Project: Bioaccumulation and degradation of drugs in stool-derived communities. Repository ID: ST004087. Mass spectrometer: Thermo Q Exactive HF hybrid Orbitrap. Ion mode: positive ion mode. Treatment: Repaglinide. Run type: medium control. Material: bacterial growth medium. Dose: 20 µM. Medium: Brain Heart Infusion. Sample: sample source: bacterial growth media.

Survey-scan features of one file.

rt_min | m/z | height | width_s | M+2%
2.67 | 359.265 | 4.1e6 | 3 | -
2.67 | 312.111 | 2.3e6 | 4 | -
2.67 | 264.101 | 2.1e6 | 2 | -
2.67 | 350.138 | 1.5e6 | 2 | -
2.67 | 128.071 | 1.3e6 | 5 | -
2.67 | 239.150 | 1.2e6 | 2 | -
2.67 | 531.277 | 9.8e5 | 2 | -
2.67 | 374.138 | 9.2e5 | 2 | -
2.67 | 227.101 | 8.3e5 | 2 | -
2.67 | 254.111 | 7.6e5 | 2 | -
2.67 | 314.171 | 7.5e5 | 4 | -
2.67 | 342.214 | 7.0e5 | 3 | -
2.67 | 500.271 | 6.9e5 | 4 | -
2.67 | 164.092 | 6.9e5 | 4 | -
2.67 | 433.229 | 6.7e5 | 5 | -
2.67 | 215.102 | 6.1e5 | 4 | -
2.67 | 474.256 | 5.5e5 | 12 | -
2.67 | 603.336 | 5.2e5 | 3 | -
2.67 | 458.309 | 4.9e5 | 8 | -
2.67 | 293.161 | 4.4e5 | 4 | -
2.67 | 110.060 | 4.3e5 | 3 | -
2.67 | 472.324 | 4.2e5 | 2 | -
2.67 | 69.812 | 4.1e5 | 2 | -
2.67 | 265.058 | 3.6e5 | 2 | -
2.67 | 61.782 | 3.5e5 | 4 | -
2.67 | 543.315 | 3.3e5 | 4 | -
2.67 | 198.087 | 3.9e6 | 2 | -
2.67 | 279.101 | 2.4e6 | 2 | -
2.67 | 281.113 | 2.3e6 | 3 | -
2.67 | 458.261 | 1.8e6 | 3 | -
2.67 | 366.164 | 1.6e6 | 3 | -
2.67 | 91.052 | 1.5e6 | 2 | -
2.67 | 401.203 | 1.5e6 | 3 | -
2.67 | 266.186 | 1.1e6 | 2 | -
2.67 | 488.271 | 1.0e6 | 3 | -
2.67 | 131.082 | 7.4e5 | 2 | -
2.67 | 423.235 | 6.0e5 | 2 | -
2.67 | 590.303 | 5.9e5 | 2 | -
2.67 | 464.214 | 5.8e5 | 3 | -
2.67 | 86.044 | 5.0e5 | 2 | -
2.67 | 615.334 | 4.1e5 | 4 | -
2.67 | 517.298 | 3.6e5 | 5 | -
2.67 | 61.782 | 3.4e5 | 4 | -
2.68 | 244.129 | 4.2e6 | 4 | -
2.68 | 527.246 | 3.1e6 | 2 | -
2.68 | 373.281 | 3.1e6 | 4 | -
2.68 | 562.254 | 1.6e6 | 2 | -
2.68 | 465.282 | 1.5e6 | 4 | -
2.68 | 230.114 | 1.1e6 | 3 | -
2.68 | 325.149 | 1.0e6 | 2 | -
2.68 | 527.282 | 1.0e6 | 4 | -
2.68 | 195.113 | 7.1e5 | 2 | -
2.68 | 275.124 | 6.5e5 | 2 | -
2.68 | 767.357 | 5.3e5 | 2 | -
2.68 | 412.183 | 5.3e5 | 2 | -
2.68 | 407.265 | 4.7e5 | 5 | -
2.68 | 308.127 | 4.6e5 | 4 | -
2.68 | 687.355 | 4.5e5 | 2 | -
2.68 | 549.267 | 3.8e5 | 2 | -
2.68 | 86.046 | 3.4e5 | 2 | -
2.69 | 306.166 | 3.9e6 | 3 | -
2.69 | 546.276 | 1.3e6 | 2 | -
2.69 | 333.140 | 1.1e6 | 2 | -
2.69 | 388.135 | 9.8e5 | 2 | -
2.69 | 340.149 | 9.0e5 | 6 | -
2.69 | 589.319 | 9.0e5 | 2 | -
2.69 | 388.207 | 5.4e5 | 4 | -
2.69 | 266.160 | 4.8e5 | 3 | -
2.69 | 385.208 | 4.5e5 | 4 | -
2.69 | 276.138 | 8.3e5 | 2 | -
2.69 | 382.245 | 8.3e5 | 2 | -
2.69 | 133.061 | 7.6e5 | 3 | -
2.69 | 491.282 | 6.7e5 | 3 | -
2.69 | 499.288 | 5.9e5 | 6 | -
2.69 | 61.536 | 4.8e5 | 3 | -
2.69 | 485.271 | 4.5e5 | 6 | -
2.69 | 381.213 | 3.7e5 | 2 | -
2.69 | 541.346 | 3.4e5 | 2 | -
2.70 | 497.272 | 4.3e6 | 2 | -
2.70 | 437.203 | 4.3e6 | 3 | -
2.70 | 290.171 | 4.0e6 | 2 | -
2.70 | 528.230 | 2.6e6 | 2 | -
2.70 | 233.150 | 2.1e6 | 2 | -
2.70 | 423.198 | 1.8e6 | 3 | -
2.70 | 280.202 | 1.7e6 | 2 | -
2.70 | 374.203 | 1.6e6 | 2 | -
2.70 | 277.140 | 1.6e6 | 7 | -
2.70 | 157.061 | 1.5e6 | 3 | -
2.70 | 271.129 | 1.5e6 | 2 | -
2.70 | 118.061 | 1.4e6 | 2 | -
2.70 | 462.256 | 7.8e5 | 2 | -
2.70 | 472.240 | 7.7e5 | 8 | -
2.70 | 565.262 | 6.8e5 | 3 | -
2.70 | 530.295 | 6.8e5 | 3 | -
2.70 | 425.251 | 6.5e5 | 5 | -
2.70 | 418.230 | 6.1e5 | 3 | -
2.70 | 524.247 | 5.1e5 | 2 | -
2.70 | 273.145 | 5.1e5 | 4 | -
2.70 | 210.043 | 5.1e5 | 3 | -
2.70 | 367.198 | 4.9e5 | 2 | -
2.70 | 360.188 | 4.8e5 | 6 | -
2.70 | 519.254 | 4.7e5 | 2 | -
2.70 | 338.146 | 3.9e5 | 2 | -
2.70 | 61.537 | 3.5e5 | 2 | -
2.70 | 857.425 | 3.4e5 | 2 | -
2.71 | 83.061 | 2.2e6 | 2 | -
2.71 | 214.119 | 2.1e6 | 2 | -
2.71 | 262.129 | 1.3e6 | 4 | -
2.71 | 635.283 | 9.4e5 | 4 | -
2.71 | 328.198 | 9.3e5 | 2 | -
2.71 | 244.166 | 8.8e5 | 2 | -
2.71 | 67.289 | 8.3e5 | 2 | -
2.71 | 415.219 | 6.9e5 | 7 | -
2.71 | 206.102 | 6.4e5 | 2 | -
2.71 | 199.108 | 6.4e5 | 2 | -
2.71 | 508.239 | 6.1e5 | 2 | -
2.71 | 270.158 | 5.8e5 | 4 | -
2.71 | 391.219 | 5.7e5 | 2 | -
2.71 | 67.291 | 5.7e5 | 2 | -
2.71 | 492.267 | 5.3e5 | 4 | -
2.71 | 337.149 | 5.1e5 | 2 | -
2.71 | 369.176 | 4.5e5 | 3 | -
2.71 | 330.166 | 4.2e5 | 3 | -
2.71 | 540.318 | 3.8e5 | 4 | -
2.71 | 251.114 | 3.8e5 | 2 | -
2.71 | 148.060 | 3.7e5 | 2 | -
2.71 | 90.092 | 3.7e5 | 6 | -
2.71 | 372.188 | 3.5e5 | 4 | -
2.71 | 558.291 | 3.4e5 | 4 | -
2.71 | 315.166 | 3.8e6 | 2 | -
2.71 | 755.394 | 3.7e6 | 3 | 11
2.71 | 248.132 | 3.6e6 | 2 | -
2.71 | 343.198 | 2.3e6 | 10 | -
2.71 | 278.117 | 1.6e6 | 2 | -
2.71 | 84.045 | 1.3e6 | 3 | -
2.71 | 646.340 | 1.2e6 | 2 | -
2.71 | 121.063 | 1.0e6 | 2 | -
2.71 | 419.243 | 8.6e5 | 2 | -
2.71 | 460.240 | 7.7e5 | 4 | -
2.71 | 665.314 | 7.6e5 | 2 | -
2.71 | 344.134 | 6.6e5 | 3 | -
2.71 | 671.350 | 6.2e5 | 2 | -
2.71 | 432.245 | 5.5e5 | 4 | -
2.71 | 504.265 | 5.4e5 | 2 | -
2.71 | 339.165 | 4.7e5 | 4 | -
2.71 | 892.446 | 4.6e5 | 2 | -
2.71 | 451.266 | 4.5e5 | 8 | -
2.71 | 123.055 | 4.0e5 | 17 | -
2.71 | 577.837 | 4.0e5 | 2 | -
2.71 | 586.320 | 4.0e5 | 4 | -
2.71 | 281.124 | 3.7e5 | 2 | -
2.71 | 98.060 | 3.2e5 | 4 | -
2.72 | 348.177 | 4.0e6 | 4 | -
2.72 | 466.227 | 3.5e6 | 3 | -
2.72 | 184.072 | 2.6e6 | 2 | -
2.72 | 456.318 | 2.3e6 | 4 | -
2.72 | 333.177 | 1.6e6 | 9 | -
2.72 | 368.230 | 1.4e6 | 2 | -
2.72 | 311.124 | 1.4e6 | 2 | -
2.72 | 359.193 | 1.2e6 | 3 | -
2.72 | 288.155 | 1.2e6 | 2 | -
2.72 | 373.256 | 1.1e6 | 2 | -
2.72 | 337.161 | 1.1e6 | 3 | -
2.72 | 513.340 | 1.0e6 | 2 | -
2.72 | 419.214 | 9.2e5 | 3 | -
2.72 | 545.236 | 9.1e5 | 3 | -
2.72 | 879.457 | 8.8e5 | 2 | -
2.72 | 529.298 | 8.4e5 | 2 | -
2.72 | 506.234 | 7.4e5 | 2 | -
2.72 | 296.124 | 6.9e5 | 2 | -
2.72 | 377.203 | 6.9e5 | 6 | -
2.72 | 297.108 | 6.7e5 | 2 | -
2.72 | 272.124 | 6.6e5 | 3 | -
2.72 | 515.283 | 6.6e5 | 6 | -
2.72 | 404.214 | 6.2e5 | 4 | -
2.72 | 606.298 | 5.2e5 | 2 | -
2.72 | 393.178 | 4.9e5 | 3 | -
2.72 | 461.224 | 4.3e5 | 4 | -
2.72 | 143.082 | 4.1e5 | 2 | -
2.72 | 259.141 | 3.9e5 | 2 | -
2.72 | 70.035 | 3.4e5 | 2 | -
2.72 | 503.283 | 3.4e5 | 2 | -
2.72 | 111.060 | 3.4e5 | 2 | -
2.73 | 304.150 | 3.9e6 | 4 | -
2.73 | 571.308 | 2.5e6 | 2 | -
2.73 | 95.061 | 1.6e6 | 3 | -
2.73 | 134.081 | 1.5e6 | 2 | -
2.73 | 381.187 | 1.5e6 | 4 | -
2.73 | 422.213 | 1.4e6 | 3 | -
2.73 | 361.208 | 1.2e6 | 4 | -
2.73 | 421.256 | 8.3e5 | 2 | -
2.73 | 835.417 | 8.2e5 | 2 | -
2.73 | 170.165 | 7.6e5 | 2 | -
2.73 | 260.124 | 7.0e5 | 2 | -
2.73 | 413.203 | 6.0e5 | 3 | -
2.73 | 409.220 | 5.5e5 | 2 | -
2.73 | 100.112 | 3.5e5 | 6 | -
2.73 | 390.187 | 3.3e6 | 2 | -
2.73 | 488.288 | 1.7e6 | 2 | -
2.73 | 450.256 | 1.6e6 | 3 | -
2.73 | 301.151 | 1.5e6 | 4 | -
2.73 | 284.197 | 1.2e6 | 2 | -
2.73 | 868.405 | 7.8e5 | 2 | -
2.73 | 152.057 | 5.4e5 | 2 | -
2.73 | 274.152 | 5.2e5 | 2 | -
2.73 | 609.228 | 4.8e5 | 2 | -
2.73 | 382.161 | 4.0e5 | 4 | -
2.73 | 148.043 | 3.4e5 | 2 | -
2.74 | 430.230 | 3.9e6 | 3 | -
2.74 | 357.177 | 3.7e6 | 2 | -
2.74 | 244.647 | 2.8e6 | 3 | -
2.74 | 528.266 | 2.1e6 | 3 | -
2.74 | 212.176 | 1.7e6 | 3 | -
2.74 | 345.177 | 1.6e6 | 2 | -
2.74 | 662.326 | 1.5e6 | 5 | -
2.74 | 416.287 | 1.4e6 | 5 | -
2.74 | 458.225 | 1.1e6 | 3 | -
2.74 | 516.267 | 8.1e5 | 3 | -
2.74 | 282.182 | 8.0e5 | 2 | -
2.74 | 338.135 | 7.4e5 | 2 | -
2.74 | 471.257 | 7.4e5 | 5 | -
2.74 | 387.151 | 5.6e5 | 2 | -
2.74 | 288.167 | 5.5e5 | 2 | -
2.74 | 224.113 | 4.8e5 | 3 | -
2.74 | 638.424 | 4.8e5 | 3 | -
2.75 | 91.552 | 2.5e6 | 3 | -
2.75 | 110.072 | 1.9e6 | 3 | -
2.75 | 157.097 | 1.8e6 | 2 | -
2.75 | 362.192 | 1.6e6 | 4 | -
2.75 | 91.554 | 1.6e6 | 3 | -
2.75 | 129.102 | 1.4e6 | 2 | -
2.75 | 478.230 | 1.4e6 | 2 | -
2.75 | 251.150 | 1.3e6 | 3 | -
2.75 | 316.151 | 1.2e6 | 3 | -
2.75 | 275.135 | 1.1e6 | 2 | -
2.75 | 559.327 | 8.8e5 | 4 | -
2.75 | 391.235 | 8.7e5 | 7 | -
2.75 | 218.114 | 8.2e5 | 4 | -
2.75 | 64.702 | 8.1e5 | 2 | -
2.75 | 393.250 | 7.8e5 | 3 | -
2.75 | 386.203 | 7.8e5 | 4 | -
2.75 | 247.141 | 7.7e5 | 2 | -
2.75 | 474.328 | 7.2e5 | 2 | -
2.75 | 284.122 | 7.2e5 | 3 | -
2.75 | 269.124 | 5.2e5 | 5 | -
2.75 | 227.139 | 4.8e5 | 3 | -
2.75 | 496.762 | 4.5e5 | 2 | -
2.75 | 234.124 | 4.4e5 | 2 | -
2.75 | 424.193 | 4.3e5 | 2 | -
2.75 | 567.275 | 4.3e5 | 2 | -
2.75 | 212.103 | 4.3e5 | 12 | -
2.75 | 223.155 | 4.3e5 | 3 | -
2.75 | 239.114 | 4.2e5 | 4 | -
2.75 | 145.579 | 3.9e5 | 2 | -
2.75 | 91.803 | 3.8e5 | 2 | -
2.75 | 64.703 | 3.7e5 | 2 | -
2.75 | 264.102 | 3.7e5 | 2 | -
2.75 | 388.195 | 3.7e5 | 2 | -
2.75 | 457.242 | 3.6e5 | 5 | -
2.75 | 592.309 | 3.3e5 | 2 | -
2.75 | 310.140 | 3.2e6 | 2 | -
2.75 | 231.111 | 1.8e6 | 2 | -
2.75 | 595.320 | 1.7e6 | 2 | -
2.75 | 263.114 | 1.4e6 | 2 | -
2.75 | 543.277 | 1.1e6 | 3 | -
2.75 | 375.239 | 9.7e5 | 2 | -
2.75 | 279.146 | 7.5e5 | 2 | -
2.75 | 562.273 | 7.4e5 | 2 | -
2.75 | 295.249 | 7.0e5 | 2 | -
2.75 | 322.143 | 6.3e5 | 2 | -
2.75 | 654.864 | 5.5e5 | 4 | -
2.75 | 557.293 | 5.3e5 | 5 | -
2.75 | 240.171 | 4.1e5 | 2 | -
2.75 | 319.715 | 3.1e5 | 3 | -
2.76 | 573.315 | 2.2e6 | 2 | -
2.76 | 360.150 | 2.1e6 | 2 | -
2.76 | 659.336 | 1.0e6 | 2 | -
2.77 | 336.228 | 3.4e6 | 3 | -
2.77 | 142.098 | 3.2e6 | 3 | -
2.77 | 345.250 | 2.3e6 | 2 | -
2.77 | 357.250 | 1.8e6 | 4 | -
2.77 | 422.250 | 1.5e6 | 3 | -
2.77 | 687.333 | 1.0e6 | 3 | -
2.77 | 385.256 | 7.4e5 | 7 | -
2.77 | 193.132 | 5.6e5 | 4 | -
2.77 | 326.134 | 4.3e5 | 2 | -
2.77 | 601.320 | 4.0e5 | 2 | -
2.77 | 476.262 | 3.2e5 | 3 | -
2.77 | 334.161 | 4.0e6 | 4 | -
2.77 | 374.689 | 3.4e6 | 2 | -
2.77 | 368.230 | 2.9e6 | 2 | -
2.77 | 253.093 | 2.7e6 | 2 | -
2.77 | 233.150 | 1.8e6 | 2 | -
2.77 | 188.035 | 1.4e6 | 2 | -
2.77 | 357.188 | 1.3e6 | 2 | -
2.77 | 287.117 | 1.3e6 | 2 | -
2.77 | 304.161 | 1.2e6 | 2 | -
2.77 | 557.366 | 1.2e6 | 3 | -
2.77 | 653.362 | 1.2e6 | 2 | -
2.77 | 124.087 | 1.0e6 | 14 | -
2.77 | 446.224 | 1.0e6 | 3 | -
2.77 | 718.362 | 5.9e5 | 2 | -
2.77 | 404.756 | 5.9e5 | 2 | -
2.77 | 125.071 | 4.4e5 | 13 | -
2.77 | 136.022 | 3.1e5 | 4 | -
2.78 | 149.027 | 4.4e6 | 2 | -
2.78 | 86.097 | 3.8e6 | 24 | -
2.78 | 376.172 | 3.2e6 | 2 | -
2.78 | 274.092 | 2.3e6 | 3 | -
2.78 | 364.161 | 2.2e6 | 2 | -
2.78 | 231.098 | 2.1e6 | 2 | -
2.78 | 383.204 | 1.9e6 | 2 | -
2.78 | 487.217 | 1.4e6 | 2 | -
2.78 | 170.165 | 1.1e6 | 2 | -
2.78 | 180.087 | 1.1e6 | 2 | -
2.78 | 303.145 | 1.1e6 | 2 | -
2.78 | 167.053 | 9.8e5 | 2 | -
2.78 | 499.259 | 9.8e5 | 2 | -
2.78 | 408.198 | 8.5e5 | 5 | -
2.78 | 74.024 | 7.5e5 | 4 | -
2.78 | 334.144 | 7.3e5 | 4 | -
2.78 | 253.129 | 7.0e5 | 5 | -
2.78 | 91.055 | 3.1e5 | 8 | -
2.79 | 656.380 | 3.5e6 | 3 | -
2.79 | 389.203 | 3.2e6 | 2 | -
2.79 | 263.106 | 3.0e6 | 2 | -
2.79 | 519.229 | 2.7e6 | 2 | -
2.79 | 502.251 | 2.1e6 | 2 | -
2.79 | 118.065 | 1.9e6 | 34 | -
2.79 | 328.694 | 1.7e6 | 2 | -
2.79 | 722.317 | 1.3e6 | 3 | -
2.79 | 265.085 | 1.2e6 | 3 | -
2.79 | 543.255 | 1.1e6 | 1 | -
2.79 | 179.128 | 1.1e6 | 4 | -
2.79 | 296.065 | 1.1e6 | 1 | -
2.79 | 623.316 | 1.0e6 | 2 | -
2.79 | 327.166 | 9.9e5 | 2 | -
2.79 | 432.208 | 9.2e5 | 3 | -
2.79 | 523.226 | 8.0e5 | 2 | -
2.79 | 433.193 | 8.0e5 | 4 | -
2.79 | 693.249 | 7.8e5 | 2 | -
2.79 | 241.130 | 7.0e5 | 3 | -
2.79 | 524.212 | 6.9e5 | 2 | -
2.79 | 460.313 | 6.7e5 | 7 | -
2.79 | 265.130 | 6.6e5 | 3 | -
2.79 | 368.146 | 6.3e5 | 2 | -
2.79 | 484.266 | 6.1e5 | 2 | -
2.79 | 390.752 | 5.2e5 | 2 | -
2.79 | 411.234 | 3.9e5 | 4 | -
2.79 | 184.073 | 3.2e6 | 2 | -
2.79 | 125.000 | 2.9e6 | 2 | -
2.79 | 545.308 | 2.5e6 | 2 | -
2.79 | 198.124 | 1.7e6 | 2 | -
2.79 | 259.276 | 1.7e6 | 2 | -
2.79 | 256.952 | 1.7e6 | 1 | -
2.79 | 361.198 | 1.6e6 | 3 | -
2.79 | 64.778 | 1.5e6 | 2 | -
2.79 | 612.300 | 1.4e6 | 1 | -
2.79 | 423.260 | 1.3e6 | 2 | -
2.79 | 64.779 | 1.0e6 | 2 | -
2.79 | 333.166 | 1.0e6 | 2 | -
2.79 | 98.985 | 9.3e5 | 2 | -
2.79 | 467.262 | 7.4e5 | 4 | -
2.79 | 442.277 | 7.2e5 | 4 | -
2.79 | 101.071 | 7.1e5 | 2 | -
2.79 | 647.325 | 6.2e5 | 3 | -
2.79 | 430.278 | 6.1e5 | 5 | -
2.79 | 251.185 | 3.9e5 | 11 | -
2.79 | 299.699 | 3.7e5 | 2 | -
2.80 | 329.182 | 2.7e6 | 2 | -
2.80 | 252.171 | 2.4e6 | 3 | -
2.80 | 477.219 | 2.2e6 | 2 | -
2.80 | 551.287 | 1.9e6 | 2 | -
2.80 | 289.151 | 1.2e6 | 4 | -
2.80 | 440.226 | 1.1e6 | 2 | -
2.80 | 338.183 | 1.1e6 | 2 | -
2.80 | 608.296 | 9.6e5 | 2 | -
2.80 | 573.289 | 8.5e5 | 3 | -
2.80 | 303.155 | 7.7e5 | 2 | -
2.80 | 449.224 | 6.5e5 | 3 | -
2.80 | 409.244 | 6.3e5 | 3 | -
2.80 | 289.139 | 3.6e5 | 2 | -
2.80 | 359.265 | 3.7e6 | 6 | -
2.80 | 333.192 | 3.5e6 | 3 | -
2.80 | 109.069 | 3.2e6 | 2 | -
2.80 | 437.251 | 3.2e6 | 5 | -
2.80 | 227.103 | 1.4e6 | 3 | -
2.80 | 83.061 | 1.1e6 | 2 | -
2.80 | 302.522 | 1.0e6 | 1 | -
2.80 | 292.150 | 9.0e5 | 3 | -
2.80 | 61.032 | 8.9e5 | 2 | -
2.80 | 415.227 | 7.7e5 | 1 | -
2.80 | 650.368 | 7.6e5 | 3 | -
2.80 | 245.126 | 7.0e5 | 2 | -
2.80 | 394.128 | 7.0e5 | 2 | -
2.80 | 423.235 | 6.4e5 | 6 | -
2.80 | 226.155 | 6.4e5 | 4 | -
2.80 | 65.050 | 6.0e5 | 3 | -
2.80 | 391.182 | 5.1e5 | 8 | -
2.81 | 362.156 | 2.7e6 | 3 | -
